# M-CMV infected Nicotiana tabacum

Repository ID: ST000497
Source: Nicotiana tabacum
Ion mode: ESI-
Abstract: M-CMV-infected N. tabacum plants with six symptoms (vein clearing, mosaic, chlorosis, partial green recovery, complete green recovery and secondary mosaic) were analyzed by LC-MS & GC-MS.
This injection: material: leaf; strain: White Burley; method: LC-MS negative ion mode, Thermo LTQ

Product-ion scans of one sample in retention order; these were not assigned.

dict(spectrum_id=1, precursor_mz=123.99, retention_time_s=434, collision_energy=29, mass_to_charge=[61.71,79.65,123.73,104.81], relInt=[100,71,24,6])

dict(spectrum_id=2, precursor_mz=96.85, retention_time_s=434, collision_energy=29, mass_to_charge=[96.63,52.67], relInt=[100,3])

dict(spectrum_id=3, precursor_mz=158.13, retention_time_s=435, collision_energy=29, mass_to_charge=[158.06,112.99,139.02,140.93,96.82,129.07], relInt=[100,3,2,1,1,1])

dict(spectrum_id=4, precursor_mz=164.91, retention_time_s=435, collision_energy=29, mass_to_charge=[101.85,136.95,120.93,73.70,148.92,135.96,74.80,146.85,164.97,102.85,132.72,147.96,75.79,145.87,133.82,119.83,59.73,60.81], relInt=[100,98,31,30,30,29,29,26,21,21,15,12,12,10,10,9,9,8])

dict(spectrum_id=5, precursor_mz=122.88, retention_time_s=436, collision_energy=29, mass_to_charge=[122.92,104.12,104.86,93.85,77.76,59.73,79.94,105.86,61.96], relInt=[100,9,7,5,5,4,3,2,1])

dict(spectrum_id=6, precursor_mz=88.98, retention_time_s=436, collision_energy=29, mass_to_charge=[88.74,70.92,74.87,58.94], relInt=[100,1,1,1])

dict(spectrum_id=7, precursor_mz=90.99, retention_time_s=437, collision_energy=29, mass_to_charge=[90.82,88.79], relInt=[100,2])

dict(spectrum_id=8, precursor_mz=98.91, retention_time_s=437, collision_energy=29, mass_to_charge=[98.80,54.76], relInt=[100,3])

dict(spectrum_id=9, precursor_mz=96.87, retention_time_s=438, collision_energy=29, mass_to_charge=[96.71,52.77], relInt=[100,3])

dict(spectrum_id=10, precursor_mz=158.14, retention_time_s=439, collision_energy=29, mass_to_charge=[157.97,112.88,138.81,111.03,96.98], relInt=[100,3,2,1,1])

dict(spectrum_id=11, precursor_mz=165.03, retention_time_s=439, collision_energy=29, mass_to_charge=[101.83,136.85,120.87,102.87,148.92,73.69,135.97,132.92,74.91,146.98,164.91,92.65,60.65,119.91,117.90,84.75,100.84,146.17], relInt=[100,92,25,25,23,23,22,22,21,18,14,10,9,9,9,8,8,7])

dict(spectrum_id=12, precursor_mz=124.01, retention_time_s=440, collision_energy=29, mass_to_charge=[61.78,79.63,123.80,104.88], relInt=[100,76,25,7])

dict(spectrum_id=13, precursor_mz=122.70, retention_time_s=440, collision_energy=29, mass_to_charge=[122.96,104.80,77.80,58.59,103.83,59.67,93.86], relInt=[100,5,5,4,3,3,1])

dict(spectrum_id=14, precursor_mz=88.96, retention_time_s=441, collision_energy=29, mass_to_charge=[88.73,58.93,74.92], relInt=[100,1,1])

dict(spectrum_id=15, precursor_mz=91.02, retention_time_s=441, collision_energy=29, mass_to_charge=[90.84,70.67,58.89], relInt=[100,1,1])

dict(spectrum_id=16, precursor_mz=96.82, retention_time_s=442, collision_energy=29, mass_to_charge=[96.66,52.77], relInt=[100,3])

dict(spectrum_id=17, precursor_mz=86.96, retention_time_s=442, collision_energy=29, mass_to_charge=[86.68,85.76], relInt=[100,12])

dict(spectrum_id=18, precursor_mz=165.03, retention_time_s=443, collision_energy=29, mass_to_charge=[101.86,136.93,146.65,120.97,102.76,164.97,135.87,148.91,73.77,74.76,132.95,118.00,60.71,132.05,119.02,121.89,92.86,75.67], relInt=[100,95,45,38,29,29,28,22,21,20,14,13,10,9,9,8,8,8])

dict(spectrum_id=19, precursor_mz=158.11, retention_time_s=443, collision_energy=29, mass_to_charge=[158.07,112.90,139.03,140.93,96.74,111.85,98.86,139.90], relInt=[100,2,2,1,1,1,1,1])

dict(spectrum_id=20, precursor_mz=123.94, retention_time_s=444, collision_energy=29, mass_to_charge=[61.75,79.80,79.19,123.77,104.83,103.72], relInt=[100,57,27,27,8,4])

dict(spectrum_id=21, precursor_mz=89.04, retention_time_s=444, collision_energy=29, mass_to_charge=[88.71,59.96], relInt=[100,1])

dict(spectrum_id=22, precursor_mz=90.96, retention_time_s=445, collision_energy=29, mass_to_charge=[90.68,88.73], relInt=[100,2])

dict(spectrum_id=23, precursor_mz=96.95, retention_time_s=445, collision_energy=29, mass_to_charge=[96.72,52.61], relInt=[100,3])

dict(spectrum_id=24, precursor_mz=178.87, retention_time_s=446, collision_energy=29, mass_to_charge=[134.64,160.81,88.84,179.09], relInt=[100,14,4,3])

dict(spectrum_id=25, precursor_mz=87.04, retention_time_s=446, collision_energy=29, mass_to_charge=[86.73,85.72], relInt=[100,11])

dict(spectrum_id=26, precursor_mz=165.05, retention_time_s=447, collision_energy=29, mass_to_charge=[101.72,136.93,148.79,120.90,164.84,146.98,102.81,73.47,74.76,132.94,135.96,92.83,75.76,133.87,149.92,122.01,86.76,117.91], relInt=[100,53,36,27,25,21,19,17,16,14,13,8,8,7,6,5,5,5])

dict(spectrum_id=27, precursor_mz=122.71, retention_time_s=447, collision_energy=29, mass_to_charge=[122.89,59.67,104.88,86.94,103.94], relInt=[100,5,4,1,1])

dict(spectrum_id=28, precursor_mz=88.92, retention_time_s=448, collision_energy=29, mass_to_charge=[88.77,87.83], relInt=[100,9])

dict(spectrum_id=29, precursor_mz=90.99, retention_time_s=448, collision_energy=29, mass_to_charge=[90.71,89.80], relInt=[100,12])

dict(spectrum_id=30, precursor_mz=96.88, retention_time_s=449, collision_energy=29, mass_to_charge=[96.69,52.69], relInt=[100,4])

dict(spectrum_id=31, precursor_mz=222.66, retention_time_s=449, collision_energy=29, mass_to_charge=[178.87,208.85,178.24,222.90,199.90,204.93,195.32,196.89], relInt=[100,25,24,21,11,7,5,4])

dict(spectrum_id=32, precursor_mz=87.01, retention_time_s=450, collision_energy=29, mass_to_charge=[86.69,85.91], relInt=[100,18])
